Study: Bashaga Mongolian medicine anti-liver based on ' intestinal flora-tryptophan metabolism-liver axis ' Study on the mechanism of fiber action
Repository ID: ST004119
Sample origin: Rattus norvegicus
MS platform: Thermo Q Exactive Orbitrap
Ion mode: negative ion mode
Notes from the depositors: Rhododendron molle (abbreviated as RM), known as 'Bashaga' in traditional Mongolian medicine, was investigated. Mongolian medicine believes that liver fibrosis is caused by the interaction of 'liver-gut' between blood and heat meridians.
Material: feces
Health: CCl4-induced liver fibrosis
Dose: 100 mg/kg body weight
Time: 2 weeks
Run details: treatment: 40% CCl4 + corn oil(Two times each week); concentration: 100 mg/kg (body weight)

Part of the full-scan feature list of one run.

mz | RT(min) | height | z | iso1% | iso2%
303.0298 | 11.02 | 5.7e4 | - | - | -
153.0042 | 11.02 | 3.4e4 | - | - | -
331.0247 | 11.02 | 3.3e4 | - | - | -
788.9731 | 11.02 | 3.1e4 | - | - | -
548.0723 | 11.02 | 2.5e4 | - | - | -
458.2940 | 11.06 | 2.5e5 | 1 | 32 | -
115.9154 | 11.06 | 2.0e5 | - | - | -
176.8423 | 11.06 | 1.5e5 | - | - | -
328.0519 | 11.06 | 1.3e5 | - | - | -
116.9224 | 11.06 | 1.2e5 | - | - | -
137.0092 | 11.06 | 7.7e4 | - | - | -
573.2880 | 11.06 | 7.4e4 | - | - | -
149.0093 | 11.06 | 6.4e4 | - | - | -
515.2469 | 11.06 | 5.1e4 | - | - | -
178.8389 | 11.06 | 3.3e4 | - | - | -
499.3049 | 11.10 | 1.8e5 | - | - | -
475.3790 | 11.10 | 1.8e5 | - | - | -
543.3325 | 11.10 | 1.3e5 | - | - | -
473.3635 | 11.10 | 1.1e5 | - | - | -
115.9522 | 11.10 | 7.7e4 | - | - | -
115.8855 | 11.10 | 7.5e4 | - | - | -
560.3200 | 11.10 | 6.1e4 | - | - | -
216.9438 | 11.10 | 3.5e4 | - | - | -
119.0236 | 11.10 | 2.9e4 | - | - | -
441.2675 | 11.13 | 1.2e5 | - | - | -
370.9441 | 11.13 | 1.1e5 | - | - | -
302.9569 | 11.13 | 5.7e4 | - | - | -
354.3012 | 11.17 | 2.7e5 | - | - | -
365.2362 | 11.17 | 2.6e5 | 1 | 16 | -
119.9456 | 11.17 | 2.0e5 | - | - | -
467.3273 | 11.17 | 1.4e5 | - | - | -
180.9994 | 11.17 | 8.1e4 | - | - | -
266.9844 | 11.17 | 6.5e4 | - | - | -
463.3791 | 11.17 | 6.5e4 | - | - | -
300.2625 | 11.17 | 6.5e4 | - | - | -
417.3371 | 11.20 | 3.7e5 | - | - | -
115.9234 | 11.20 | 1.4e5 | - | - | -
521.2938 | 11.20 | 1.2e5 | 1 | 47 | -
539.3043 | 11.20 | 6.5e4 | - | - | -
185.9679 | 11.20 | 5.9e4 | - | - | -
130.0398 | 11.20 | 5.6e4 | - | - | -
376.8529 | 11.20 | 4.2e4 | - | - | -
425.8770 | 11.20 | 3.8e4 | - | - | -
592.4659 | 11.24 | 1.2e5 | 1 | 35 | -
350.9280 | 11.24 | 1.0e5 | - | - | -
387.9344 | 11.24 | 9.7e4 | - | - | -
375.1846 | 11.24 | 8.9e4 | - | - | -
507.3662 | 11.24 | 5.7e4 | - | - | -
520.8833 | 11.24 | 3.4e4 | - | - | -
271.9788 | 11.24 | 3.2e4 | - | - | -
429.1732 | 11.27 | 2.3e5 | 1 | 36 | -
412.2889 | 11.27 | 1.6e5 | - | - | -
461.3635 | 11.27 | 1.6e5 | - | - | -
495.3144 | 11.27 | 7.5e4 | - | - | -
435.9056 | 11.27 | 6.5e4 | - | - | -
367.1580 | 11.27 | 6.0e4 | - | - | -
314.8345 | 11.27 | 5.2e4 | - | - | -
404.9245 | 11.27 | 4.4e4 | - | - | -
173.9253 | 11.27 | 3.8e4 | - | - | -
455.9219 | 11.27 | 3.7e4 | - | - | -
308.8655 | 11.27 | 3.7e4 | - | - | -
239.1286 | 11.27 | 3.6e4 | - | - | -
426.8007 | 11.27 | 3.5e4 | - | - | -
587.4306 | 11.27 | 3.0e4 | - | - | -
549.3641 | 11.31 | 4.9e5 | 1 | 35 | -
566.3539 | 11.31 | 2.7e5 | - | - | -
367.2639 | 11.31 | 1.2e5 | - | - | -
282.9406 | 11.31 | 6.9e4 | - | - | -
285.8413 | 11.31 | 5.3e4 | - | - | -
214.9527 | 11.31 | 4.9e4 | - | - | -
365.9525 | 11.31 | 4.2e4 | - | - | -
212.9102 | 11.31 | 3.8e4 | - | - | -
338.7607 | 11.31 | 3.5e4 | - | - | -
177.0911 | 11.31 | 3.3e4 | - | - | -
405.1734 | 11.35 | 3.4e5 | - | - | -
313.2383 | 11.35 | 2.2e5 | - | - | -
202.9055 | 11.35 | 1.0e5 | - | - | -
219.8716 | 11.35 | 4.3e4 | - | - | -
567.4625 | 11.38 | 4.5e5 | 1 | 39 | -
106.0397 | 11.38 | 1.4e5 | - | - | -
465.3944 | 11.38 | 6.4e4 | - | - | -
652.4400 | 11.38 | 3.9e4 | - | - | -
439.3788 | 11.42 | 4.6e5 | 1 | 30 | -
485.3246 | 11.42 | 2.1e5 | 1 | 24 | -
284.8409 | 11.42 | 1.6e5 | - | - | -
517.2621 | 11.42 | 1.6e5 | - | - | -
602.2396 | 11.42 | 1.5e5 | - | - | -
377.2725 | 11.42 | 5.6e4 | - | - | -
352.9052 | 11.42 | 4.4e4 | - | - | -
220.8458 | 11.42 | 3.9e4 | - | - | -
407.2467 | 11.42 | 3.3e4 | - | - | -
382.8659 | 11.42 | 3.0e4 | - | - | -
631.5258 | 11.46 | 3.6e5 | 1 | 32 | -
614.5358 | 11.46 | 2.4e5 | 1 | 37 | -
575.3793 | 11.46 | 2.3e5 | - | - | -
443.3162 | 11.46 | 2.0e5 | - | - | -
323.8130 | 11.46 | 1.2e5 | - | - | -
429.3365 | 11.46 | 7.4e4 | - | - | -
748.9302 | 11.46 | 7.3e4 | - | - | -
539.3043 | 11.46 | 7.3e4 | - | - | -
686.4653 | 11.46 | 5.0e4 | - | - | -
134.0347 | 11.46 | 3.5e4 | - | - | -
203.9038 | 11.46 | 3.4e4 | - | - | -
380.3168 | 11.49 | 2.4e5 | - | - | -
374.8794 | 11.49 | 9.8e4 | - | - | -
408.7906 | 11.49 | 7.5e4 | - | - | -
493.7682 | 11.49 | 6.5e4 | - | - | -
244.8483 | 11.49 | 5.6e4 | - | - | -
397.8132 | 11.49 | 5.4e4 | - | - | -
332.9319 | 11.49 | 4.9e4 | - | - | -
183.9157 | 11.49 | 4.4e4 | - | - | -
425.3634 | 11.49 | 4.4e4 | - | - | -
201.8582 | 11.53 | 4.1e5 | 1 | 4 | -
368.3167 | 11.53 | 3.6e5 | - | - | -
222.8401 | 11.53 | 3.5e5 | - | - | -
314.8784 | 11.53 | 2.6e5 | - | - | -
230.9004 | 11.53 | 1.6e5 | - | - | -
286.8835 | 11.53 | 1.2e5 | - | - | -
541.8160 | 11.53 | 1.2e5 | - | - | -
295.9225 | 11.53 | 8.0e4 | - | - | -
310.8415 | 11.53 | 8.0e4 | - | - | -
477.3039 | 11.53 | 8.0e4 | - | - | -
269.2120 | 11.53 | 5.4e4 | - | - | -
393.8431 | 11.53 | 4.7e4 | - | - | -
356.9562 | 11.53 | 3.9e4 | - | - | -
472.9111 | 11.53 | 2.9e4 | - | - | -
198.8635 | 11.56 | 2.1e5 | - | - | -
371.8609 | 11.56 | 1.9e5 | 1 | 10 | -
456.8385 | 11.56 | 1.6e5 | 1 | 11 | -
153.8674 | 11.56 | 1.3e5 | - | - | -
484.8334 | 11.56 | 1.3e5 | - | - | -
202.8565 | 11.56 | 1.1e5 | - | - | -
399.8558 | 11.56 | 1.1e5 | - | - | -
223.8403 | 11.56 | 1.1e5 | - | - | -
218.8243 | 11.56 | 1.0e5 | - | - | -
479.2833 | 11.56 | 7.1e4 | - | - | -
626.7929 | 11.56 | 7.0e4 | - | - | -
481.4254 | 11.56 | 6.8e4 | - | - | -
238.8353 | 11.56 | 5.8e4 | - | - | -
459.8569 | 11.56 | 5.7e4 | - | - | -
237.8167 | 11.56 | 5.5e4 | - | - | -
569.8105 | 11.56 | 5.4e4 | - | - | -
146.9585 | 11.56 | 5.0e4 | - | - | -
700.9065 | 11.56 | 4.8e4 | - | - | -
351.9619 | 11.56 | 3.8e4 | - | - | -
550.2818 | 11.56 | 3.7e4 | - | - | -
441.9337 | 11.56 | 3.7e4 | - | - | -
174.0010 | 11.56 | 3.6e4 | - | - | -
324.8132 | 11.56 | 3.5e4 | - | - | -
236.8165 | 11.60 | 2.3e5 | - | - | -
530.3094 | 11.60 | 2.3e5 | - | - | -
115.9150 | 11.60 | 1.8e5 | - | - | -
235.8195 | 11.60 | 1.6e5 | - | - | -
499.3096 | 11.60 | 1.2e5 | 1 | 16 | -
195.8100 | 11.60 | 1.0e5 | - | - | -
155.8645 | 11.60 | 9.5e4 | - | - | -
255.7907 | 11.60 | 8.3e4 | - | - | -
199.8043 | 11.60 | 7.3e4 | - | - | -
232.8247 | 11.60 | 7.0e4 | - | - | -
543.3352 | 11.60 | 6.2e4 | - | - | -
654.7877 | 11.60 | 4.9e4 | - | - | -
532.9250 | 11.60 | 4.0e4 | - | - | -
299.2588 | 11.63 | 3.1e5 | 1 | 25 | -
545.2569 | 11.63 | 2.5e5 | 1 | 50 | -
150.8884 | 11.63 | 1.5e5 | - | - | -
197.8071 | 11.63 | 1.0e5 | - | - | -
118.8983 | 11.63 | 9.6e4 | - | - | -
134.8879 | 11.63 | 8.9e4 | - | - | -
505.2989 | 11.63 | 5.4e4 | - | - | -
355.3216 | 11.63 | 5.3e4 | - | - | -
116.0340 | 11.63 | 2.8e4 | - | - | -
137.8906 | 11.67 | 4.7e5 | - | - | -
627.2079 | 11.67 | 4.2e5 | - | - | -
186.9104 | 11.67 | 1.2e5 | - | - | -
146.9702 | 11.67 | 1.1e5 | - | - | -
129.0123 | 11.67 | 1.1e5 | - | - | -
245.0023 | 11.67 | 1.0e5 | - | - | -
596.2861 | 11.67 | 6.6e4 | - | - | -
213.9903 | 11.67 | 5.5e4 | - | - | -
481.3327 | 11.67 | 5.1e4 | - | - | -
152.8854 | 11.67 | 5.0e4 | - | - | -
101.9794 | 11.67 | 4.9e4 | - | - | -
289.9020 | 11.67 | 2.5e4 | - | - | -
160.0239 | 11.70 | 3.1e5 | - | - | -
115.9240 | 11.70 | 2.1e5 | - | - | -
431.1890 | 11.70 | 1.9e5 | - | - | -
218.8758 | 11.70 | 1.3e5 | - | - | -
115.9522 | 11.70 | 1.1e5 | - | - | -
494.2574 | 11.70 | 1.1e5 | - | - | -
495.2780 | 11.70 | 8.9e4 | 1 | 26 | -
134.8638 | 11.70 | 8.6e4 | - | - | -
180.9993 | 11.70 | 7.0e4 | - | - | -
428.3166 | 11.74 | 2.7e5 | 1 | 22 | -
216.8796 | 11.74 | 2.7e5 | - | - | -
497.2939 | 11.74 | 2.6e5 | 1 | 25 | -
353.1634 | 11.74 | 1.9e5 | - | - | -
491.3125 | 11.74 | 1.2e5 | - | - | -
118.9313 | 11.74 | 9.7e4 | - | - | -
130.9277 | 11.74 | 7.6e4 | - | - | -
300.0569 | 11.74 | 6.1e4 | - | - | -
329.0280 | 11.74 | 3.0e4 | - | - | -
115.8860 | 11.77 | 1.0e5 | - | - | -
136.8975 | 11.77 | 8.3e4 | - | - | -
180.8410 | 11.77 | 8.0e4 | - | - | -
760.5165 | 11.77 | 7.8e4 | - | - | -
482.9282 | 11.77 | 2.8e4 | - | - | -
465.3579 | 11.81 | 3.2e5 | - | - | -
314.8783 | 11.81 | 1.5e5 | - | - | -
484.8333 | 11.81 | 1.2e5 | - | - | -
541.8156 | 11.81 | 1.0e5 | - | - | -
455.3296 | 11.81 | 1.0e5 | - | - | -
399.8553 | 11.81 | 9.3e4 | - | - | -
227.9060 | 11.81 | 7.4e4 | - | - | -
115.8870 | 11.81 | 7.2e4 | - | - | -
128.9272 | 11.81 | 5.8e4 | - | - | -
394.3321 | 11.85 | 3.9e5 | 1 | 21 | -
482.3486 | 11.85 | 3.9e5 | 1 | 28 | -
177.9075 | 11.85 | 1.1e5 | - | - | -
327.2537 | 11.85 | 7.5e4 | - | - | -
270.7782 | 11.85 | 6.4e4 | - | - | -
223.8719 | 11.85 | 6.0e4 | - | - | -
253.7934 | 11.85 | 5.4e4 | - | - | -
544.8343 | 11.85 | 5.2e4 | - | - | -
541.2838 | 11.85 | 4.6e4 | - | - | -
563.5038 | 11.85 | 4.4e4 | - | - | -
248.9213 | 11.88 | 2.8e5 | - | - | -
159.9180 | 11.88 | 2.3e5 | - | - | -
102.9306 | 11.88 | 2.1e5 | - | - | -
457.3282 | 11.88 | 1.8e5 | - | - | -
259.9501 | 11.88 | 1.3e5 | - | - | -
202.9281 | 11.88 | 1.3e5 | - | - | -
138.8888 | 11.88 | 1.2e5 | - | - | -
158.9380 | 11.88 | 9.0e4 | - | - | -
228.9040 | 11.88 | 7.6e4 | - | - | -
102.9364 | 11.88 | 6.9e4 | - | - | -
200.8854 | 11.88 | 3.0e4 | - | - | -
615.4945 | 11.92 | 3.5e5 | 1 | 37 | -
146.9586 | 11.92 | 1.1e5 | - | - | -
171.9095 | 11.92 | 4.2e4 | - | - | -
600.5203 | 11.92 | 3.7e4 | - | - | -
100.9245 | 11.92 | 3.1e4 | - | - | -
617.5104 | 11.95 | 3.4e5 | 1 | 28 | -
240.9016 | 11.95 | 5.8e4 | - | - | -
624.2821 | 11.95 | 5.7e4 | - | - | -
636.4468 | 11.95 | 5.3e4 | - | - | -
550.2817 | 11.95 | 4.8e4 | - | - | -
464.1575 | 11.95 | 3.2e4 | - | - | -
539.3041 | 11.99 | 4.8e5 | 1 | 42 | -
133.9223 | 11.99 | 1.7e5 | - | - | -
654.4577 | 11.99 | 1.1e5 | - | - | -
159.8857 | 11.99 | 9.4e4 | - | - | -
221.8740 | 11.99 | 8.2e4 | - | - | -
167.9306 | 11.99 | 6.8e4 | - | - | -
525.2877 | 11.99 | 5.3e4 | - | - | -
384.0417 | 11.99 | 3.0e4 | - | - | -
116.0339 | 11.99 | 2.9e4 | - | - | -
121.0281 | 12.03 | 5.0e5 | - | - | -
379.1790 | 12.03 | 3.7e5 | 1 | 15 | -
142.9278 | 12.03 | 3.6e5 | - | - | -
591.4623 | 12.03 | 3.2e5 | - | - | -
264.9444 | 12.03 | 3.0e5 | - | - | -
115.9236 | 12.03 | 2.7e5 | - | - | -
328.0518 | 12.03 | 2.7e5 | - | - | -
521.2571 | 12.03 | 2.6e5 | 1 | 21 | -
182.9183 | 12.03 | 2.5e5 | - | - | -
356.0468 | 12.03 | 2.3e5 | - | - | -
115.9151 | 12.03 | 2.3e5 | - | - | -
545.2939 | 12.03 | 2.0e5 | 1 | 35 | -
507.3142 | 12.03 | 1.7e5 | 1 | 34 | -
524.3563 | 12.03 | 1.7e5 | - | - | -
452.8952 | 12.03 | 1.4e5 | 2 | 46 | -
204.9312 | 12.03 | 1.3e5 | - | - | -
157.0509 | 12.03 | 1.3e5 | - | - | -
573.4516 | 12.03 | 1.3e5 | 1 | 50 | -
130.0398 | 12.03 | 1.3e5 | - | - | -
178.8427 | 12.03 | 1.2e5 | - | - | -
299.9308 | 12.03 | 1.2e5 | - | - | -
431.1895 | 12.03 | 1.2e5 | - | - | -
216.9440 | 12.03 | 1.2e5 | - | - | -
367.9178 | 12.03 | 1.1e5 | - | - | -
507.3657 | 12.03 | 1.1e5 | - | - | -
115.9529 | 12.03 | 1.0e5 | - | - | -
400.1475 | 12.03 | 1.0e5 | - | - | -
146.9586 | 12.03 | 9.5e4 | - | - | -
587.4991 | 12.03 | 8.7e4 | - | - | -
537.8725 | 12.03 | 8.3e4 | - | - | -
184.9139 | 12.03 | 7.5e4 | - | - | -
764.8999 | 12.03 | 6.9e4 | - | - | -
115.9276 | 12.03 | 6.9e4 | - | - | -
149.0093 | 12.03 | 6.3e4 | - | - | -
153.0043 | 12.03 | 5.6e4 | - | - | -
134.9206 | 12.03 | 5.4e4 | - | - | -
183.9334 | 12.03 | 5.3e4 | - | - | -
525.3247 | 12.06 | 1.9e5 | - | - | -
163.9108 | 12.06 | 1.6e5 | - | - | -
145.9176 | 12.06 | 5.7e4 | - | - | -
163.9167 | 12.06 | 5.6e4 | - | - | -
163.0250 | 12.06 | 3.8e4 | - | - | -
724.9082 | 12.10 | 3.5e4 | - | - | -
244.8483 | 12.10 | 3.3e4 | - | - | -
147.9689 | 12.13 | 4.7e4 | - | - | -
230.8807 | 12.13 | 4.5e4 | - | - | -
374.2006 | 12.13 | 3.8e4 | - | - | -
593.4784 | 12.17 | 2.1e5 | 1 | 54 | -
475.3427 | 12.17 | 1.1e5 | - | - | -
517.0563 | 12.20 | 1.3e5 | - | - | -
515.0591 | 12.20 | 1.1e5 | - | - | -
394.1512 | 12.20 | 8.7e4 | - | - | -
509.2938 | 12.20 | 8.4e4 | - | - | -
519.0537 | 12.20 | 7.7e4 | - | - | -
268.7788 | 12.20 | 6.4e4 | - | - | -
631.5260 | 12.20 | 5.0e4 | - | - | -
479.1287 | 12.20 | 4.9e4 | - | - | -
266.9848 | 12.20 | 3.3e4 | - | - | -
523.3095 | 12.20 | 3.2e4 | - | - | -
511.3092 | 12.24 | 5.1e5 | 1 | 30 | -
407.1890 | 12.24 | 1.7e5 | 1 | 20 | -
596.2870 | 12.24 | 1.0e5 | - | - | -
519.2412 | 12.24 | 7.5e4 | - | - | -
243.9116 | 12.28 | 5.4e4 | - | - | -
557.3142 | 12.28 | 4.4e4 | - | - | -
762.5347 | 12.28 | 3.4e4 | - | - | -
143.0352 | 12.28 | 3.1e4 | - | - | -
341.2694 | 12.31 | 6.1e4 | - | - | -
115.9536 | 12.31 | 4.1e4 | - | - | -
200.8854 | 12.31 | 3.4e4 | - | - | -
136.9685 | 12.31 | 3.3e4 | - | - | -
137.0093 | 12.35 | 2.5e5 | - | - | -
906.8505 | 12.35 | 1.2e5 | - | - | -
904.8531 | 12.35 | 9.4e4 | - | - | -
908.8483 | 12.35 | 8.4e4 | - | - | -
133.9983 | 12.35 | 6.9e4 | - | - | -
360.7144 | 12.35 | 4.8e4 | - | - | -
144.9194 | 12.35 | 3.4e4 | - | - | -
161.9091 | 12.35 | 3.0e4 | - | - | -
141.9225 | 12.38 | 4.1e5 | - | - | -
497.2576 | 12.38 | 2.2e5 | 1 | 27 | -
614.9523 | 12.38 | 1.2e5 | - | - | -
525.2887 | 12.38 | 8.8e4 | 1 | 49 | -
510.3405 | 12.38 | 6.8e4 | - | - | -
383.1894 | 12.38 | 6.4e4 | - | - | -
211.8819 | 12.38 | 5.1e4 | - | - | -
493.3512 | 12.38 | 4.8e4 | - | - | -
595.3180 | 12.38 | 4.0e4 | - | - | -
158.0348 | 12.38 | 3.6e4 | - | - | -
161.8836 | 12.38 | 3.5e4 | - | - | -
498.2972 | 12.38 | 3.3e4 | - | - | -
617.5100 | 12.42 | 2.5e5 | 1 | 46 | -
551.3043 | 12.42 | 1.0e5 | 1 | 36 | -
146.9587 | 12.42 | 8.1e4 | - | - | -
536.3564 | 12.42 | 7.9e4 | - | - | -
706.3105 | 12.42 | 4.9e4 | - | - | -
596.9637 | 12.42 | 3.1e4 | - | - | -
611.8886 | 12.42 | 2.8e4 | - | - | -
521.2577 | 12.46 | 1.5e5 | 1 | 30 | -
211.0254 | 12.46 | 6.7e4 | - | - | -
600.5201 | 12.46 | 6.0e4 | 1 | 30 | -
275.9045 | 12.46 | 3.4e4 | - | - | -
731.5301 | 12.46 | 3.0e4 | - | - | -
146.9578 | 12.49 | 5.8e4 | - | - | -
507.4411 | 12.49 | 4.7e4 | - | - | -
748.5193 | 12.49 | 4.7e4 | - | - | -
136.0139 | 12.49 | 3.3e4 | - | - | -
368.9364 | 12.53 | 1.2e5 | - | - | -
171.0301 | 12.53 | 1.1e5 | - | - | -
200.9539 | 12.53 | 7.9e4 | - | - | -
224.8029 | 12.53 | 7.2e4 | - | - | -
212.0206 | 12.53 | 4.4e4 | - | - | -
155.0351 | 12.53 | 3.7e4 | - | - | -
226.8005 | 12.53 | 3.6e4 | - | - | -
163.9073 | 12.53 | 3.5e4 | - | - | -
252.9275 | 12.53 | 3.4e4 | - | - | -
532.9250 | 12.56 | 4.6e5 | 1 | 14 | 36
366.9396 | 12.56 | 2.8e5 | - | - | -
558.9240 | 12.56 | 1.7e5 | - | - | -
560.9204 | 12.56 | 4.8e4 | - | - | -
117.0192 | 12.56 | 4.0e4 | - | - | -
362.7141 | 12.56 | 3.9e4 | - | - | -
137.9741 | 12.56 | 3.5e4 | - | - | -
305.9261 | 12.60 | 5.1e4 | - | - | -
186.0300 | 12.60 | 3.8e4 | - | - | -
207.9140 | 12.60 | 3.4e4 | - | - | -
828.7888 | 12.60 | 3.3e4 | - | - | -
527.3042 | 12.60 | 3.2e4 | - | - | -
513.8755 | 12.60 | 3.0e4 | - | - | -
390.9035 | 12.64 | 1.0e5 | - | - | -
169.9985 | 12.64 | 5.7e4 | - | - | -
109.0029 | 12.64 | 5.4e4 | - | - | -
190.9371 | 12.64 | 5.3e4 | - | - | -
114.0084 | 12.64 | 4.2e4 | - | - | -
152.9202 | 12.64 | 3.4e4 | - | - | -
173.0206 | 12.64 | 3.3e4 | - | - | -
193.0147 | 12.64 | 3.2e4 | - | - | -
505.2625 | 12.67 | 1.1e5 | - | - | -
560.8586 | 12.67 | 1.1e5 | - | - | -
382.2207 | 12.67 | 1.0e5 | - | - | -
107.0237 | 12.67 | 8.7e4 | - | - | -
140.0242 | 12.67 | 7.5e4 | - | - | -
197.0096 | 12.67 | 6.6e4 | - | - | -
954.2490 | 12.67 | 5.3e4 | - | - | -
